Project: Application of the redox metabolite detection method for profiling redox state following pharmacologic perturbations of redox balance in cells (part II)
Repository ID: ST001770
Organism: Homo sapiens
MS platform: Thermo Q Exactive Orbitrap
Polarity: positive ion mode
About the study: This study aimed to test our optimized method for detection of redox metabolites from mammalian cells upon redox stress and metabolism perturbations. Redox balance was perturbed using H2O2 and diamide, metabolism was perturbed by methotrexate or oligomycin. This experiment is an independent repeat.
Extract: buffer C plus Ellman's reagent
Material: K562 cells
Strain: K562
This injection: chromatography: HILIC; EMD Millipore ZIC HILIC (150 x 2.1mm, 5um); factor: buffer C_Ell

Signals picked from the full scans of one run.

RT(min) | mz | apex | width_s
11.56 | 277.031 | 5.8e4 | 13
11.56 | 282.221 | 5.2e4 | 41
11.56 | 312.227 | 4.5e4 | 13
11.60 | 645.130 | 2.6e5 | 15
11.60 | 383.399 | 2.2e5 | 109
11.60 | 323.068 | 1.2e5 | 15
11.60 | 380.857 | 8.0e4 | 22
11.60 | 667.112 | 7.4e4 | 9
11.60 | 409.182 | 6.4e4 | 9
11.60 | 89.060 | 4.7e4 | 26
11.63 | 180.086 | 1.4e5 | 85
11.63 | 164.930 | 1.4e5 | 31
11.63 | 706.081 | 1.2e5 | 39
11.63 | 219.174 | 1.2e5 | 233
11.63 | 262.138 | 7.7e4 | 22
11.63 | 240.924 | 5.7e4 | 28
11.63 | 149.060 | 5.2e4 | 28
11.63 | 250.187 | 5.2e4 | 37
11.63 | 152.128 | 5.1e4 | 46
11.63 | 113.107 | 5.0e4 | 76
11.63 | 371.100 | 4.8e4 | 17
11.67 | 142.948 | 6.2e5 | 33
11.67 | 234.076 | 3.3e5 | 42
11.67 | 262.906 | 2.8e5 | 31
11.67 | 617.947 | 2.1e5 | 33
11.67 | 192.050 | 2.1e5 | 15
11.67 | 340.080 | 1.9e5 | 13
11.67 | 206.055 | 1.2e5 | 46
11.67 | 382.865 | 7.8e4 | 26
11.67 | 290.097 | 7.0e4 | 20
11.67 | 151.112 | 6.3e4 | 170
11.67 | 238.180 | 5.9e4 | 83
11.67 | 261.120 | 4.9e4 | 22
11.71 | 617.821 | 1.5e5 | 28
11.71 | 218.984 | 9.1e4 | 35
11.71 | 383.217 | 5.3e4 | 26
11.74 | 201.984 | 1.3e5 | 13
11.74 | 705.939 | 9.1e4 | 39
11.74 | 706.510 | 7.1e4 | 17
11.74 | 300.891 | 6.8e4 | 28
11.74 | 289.139 | 6.1e4 | 70
11.74 | 72.081 | 5.7e4 | 46
11.74 | 203.006 | 5.5e4 | 26
11.74 | 290.268 | 5.2e4 | 63
11.74 | 111.055 | 4.7e4 | 11
11.74 | 489.979 | 4.6e4 | 9
11.78 | 205.154 | 7.2e5 | 17
11.78 | 467.996 | 2.5e5 | 17
11.78 | 238.037 | 2.0e5 | 13
11.78 | 618.072 | 1.8e5 | 48
11.78 | 168.989 | 1.6e5 | 11
11.78 | 706.225 | 1.3e5 | 35
11.78 | 212.953 | 1.2e5 | 13
11.78 | 150.979 | 8.9e4 | 11
11.78 | 617.696 | 8.2e4 | 24
11.78 | 489.963 | 6.9e4 | 13
11.78 | 128.953 | 6.0e4 | 24
11.78 | 129.066 | 5.6e4 | 85
11.78 | 173.103 | 5.5e4 | 17
11.81 | 399.144 | 3.4e5 | 44
11.81 | 618.197 | 1.6e5 | 39
11.81 | 454.096 | 1.6e5 | 15
11.81 | 190.971 | 9.4e4 | 13
11.81 | 112.112 | 6.3e4 | 26
11.85 | 635.140 | 9.4e5 | 15
11.85 | 158.165 | 3.1e5 | 31
11.85 | 277.102 | 2.6e5 | 15
11.85 | 129.138 | 2.4e5 | 28
11.85 | 657.122 | 1.9e5 | 15
11.85 | 619.165 | 1.3e5 | 13
11.85 | 309.165 | 1.1e5 | 22
11.85 | 308.081 | 9.2e4 | 13
11.85 | 669.078 | 8.1e4 | 15
11.85 | 259.092 | 6.5e4 | 13
11.85 | 651.107 | 5.6e4 | 11
11.85 | 679.103 | 5.5e4 | 11
11.85 | 384.402 | 5.4e4 | 17
11.85 | 749.081 | 5.1e4 | 9
11.85 | 484.116 | 5.1e4 | 9
11.85 | 310.086 | 4.6e4 | 9
11.89 | 444.031 | 1.0e6 | 24
11.89 | 590.088 | 6.4e5 | 13
11.89 | 147.113 | 2.5e5 | 13
11.89 | 612.070 | 1.9e5 | 13
11.89 | 466.013 | 1.8e5 | 13
11.89 | 298.187 | 1.7e5 | 11
11.89 | 130.086 | 1.6e5 | 13
11.89 | 164.128 | 1.4e5 | 28
11.89 | 634.052 | 8.8e4 | 11
11.89 | 129.102 | 6.8e4 | 13
11.89 | 218.149 | 6.8e4 | 15
11.89 | 227.175 | 5.0e4 | 39
11.89 | 144.138 | 4.8e4 | 11
11.89 | 250.050 | 4.5e4 | 15
11.96 | 257.153 | 9.8e4 | 63
12.00 | 212.091 | 2.7e5 | 9
12.00 | 299.013 | 2.0e5 | 22
12.00 | 322.076 | 1.7e5 | 11
12.00 | 620.897 | 1.6e5 | 20
12.00 | 253.102 | 6.5e4 | 13
12.00 | 285.183 | 5.4e4 | 13
12.00 | 171.100 | 4.6e4 | 26
12.03 | 263.087 | 8.3e5 | 15
12.03 | 284.196 | 6.4e5 | 105
12.03 | 194.084 | 5.0e5 | 146
12.03 | 528.941 | 4.8e5 | 24
12.03 | 245.076 | 3.7e5 | 13
12.03 | 604.921 | 2.1e5 | 22
12.03 | 212.086 | 1.7e5 | 39
12.03 | 428.275 | 1.1e5 | 144
12.03 | 626.903 | 9.9e4 | 20
12.03 | 448.362 | 9.2e4 | 74
12.03 | 431.383 | 8.5e4 | 109
12.03 | 155.106 | 8.1e4 | 168
12.03 | 358.233 | 7.6e4 | 105
12.03 | 383.217 | 6.4e4 | 83
12.03 | 169.122 | 5.0e4 | 76
12.03 | 185.070 | 4.8e4 | 17
12.03 | 209.153 | 4.5e4 | 26
12.07 | 506.943 | 1.1e6 | 15
12.07 | 547.971 | 5.1e5 | 17
12.07 | 249.071 | 4.2e5 | 13
12.07 | 563.948 | 2.9e5 | 17
12.07 | 524.955 | 2.3e5 | 17
12.07 | 522.921 | 1.5e5 | 17
12.07 | 288.083 | 1.4e5 | 13
12.07 | 204.086 | 1.3e5 | 15
12.07 | 499.002 | 1.2e5 | 17
12.07 | 540.933 | 1.1e5 | 17
12.07 | 184.064 | 9.7e4 | 11
12.07 | 648.888 | 9.4e4 | 20
12.07 | 985.968 | 8.5e4 | 11
12.07 | 215.094 | 7.6e4 | 37
12.07 | 139.018 | 6.6e4 | 68
12.07 | 169.133 | 6.3e4 | 131
12.07 | 305.097 | 5.6e4 | 9
12.07 | 287.221 | 5.5e4 | 57
12.07 | 371.101 | 5.1e4 | 11
12.07 | 308.090 | 4.9e4 | 15
12.11 | 310.008 | 8.5e5 | 11
12.11 | 259.021 | 7.9e5 | 17
12.11 | 292.981 | 4.9e5 | 11
12.11 | 968.942 | 3.7e5 | 13
12.11 | 621.938 | 3.5e5 | 11
12.11 | 338.039 | 3.2e5 | 11
12.11 | 523.971 | 3.1e5 | 17
12.11 | 277.031 | 2.9e5 | 15
12.11 | 322.089 | 2.1e5 | 13
12.11 | 990.919 | 2.0e5 | 13
12.11 | 422.035 | 1.8e5 | 17
12.11 | 314.963 | 1.5e5 | 15
12.11 | 97.029 | 1.3e5 | 17
12.11 | 97.027 | 9.8e4 | 17
12.11 | 184.065 | 8.6e4 | 15
12.11 | 109.028 | 7.6e4 | 11
12.11 | 133.061 | 7.3e4 | 35
12.11 | 190.034 | 7.1e4 | 17
12.11 | 325.042 | 7.0e4 | 13
12.11 | 723.927 | 6.6e4 | 9
12.11 | 140.995 | 6.5e4 | 9
12.11 | 719.914 | 5.4e4 | 11
12.11 | 630.132 | 4.8e4 | 11
12.11 | 213.015 | 4.6e4 | 13
12.11 | 137.065 | 4.5e4 | 13
12.11 | 228.122 | 4.5e4 | 20
12.14 | 243.026 | 4.7e5 | 15
12.14 | 225.015 | 2.6e5 | 15
12.14 | 417.969 | 2.3e5 | 17
12.14 | 176.994 | 2.0e5 | 11
12.14 | 212.043 | 1.9e5 | 17
12.14 | 405.008 | 1.8e5 | 20
12.14 | 212.084 | 1.7e5 | 20
12.14 | 530.033 | 1.5e5 | 17
12.14 | 637.915 | 1.3e5 | 11
12.14 | 212.105 | 1.2e5 | 20
12.14 | 264.071 | 1.2e5 | 11
12.14 | 137.983 | 1.1e5 | 11
12.14 | 414.005 | 1.0e5 | 28
12.14 | 642.871 | 8.5e4 | 13
12.14 | 218.974 | 8.2e4 | 13
12.14 | 207.005 | 7.7e4 | 11
12.14 | 212.081 | 7.4e4 | 13
12.14 | 198.112 | 6.6e4 | 37
12.14 | 740.848 | 5.9e4 | 20
12.14 | 409.182 | 5.2e4 | 31
12.14 | 225.071 | 5.1e4 | 17
12.14 | 426.990 | 4.8e4 | 15
12.14 | 125.000 | 4.7e4 | 13
12.18 | 193.034 | 3.8e5 | 11
12.18 | 142.938 | 2.5e5 | 20
12.18 | 139.002 | 2.3e5 | 11
12.18 | 147.029 | 2.2e5 | 11
12.18 | 175.023 | 2.2e5 | 13
12.18 | 127.039 | 1.8e5 | 15
12.18 | 386.060 | 1.5e5 | 13
12.18 | 507.961 | 1.4e5 | 41
12.18 | 129.018 | 1.4e5 | 13
12.18 | 846.950 | 1.3e5 | 15
12.18 | 262.887 | 1.1e5 | 15
12.18 | 698.970 | 8.9e4 | 11
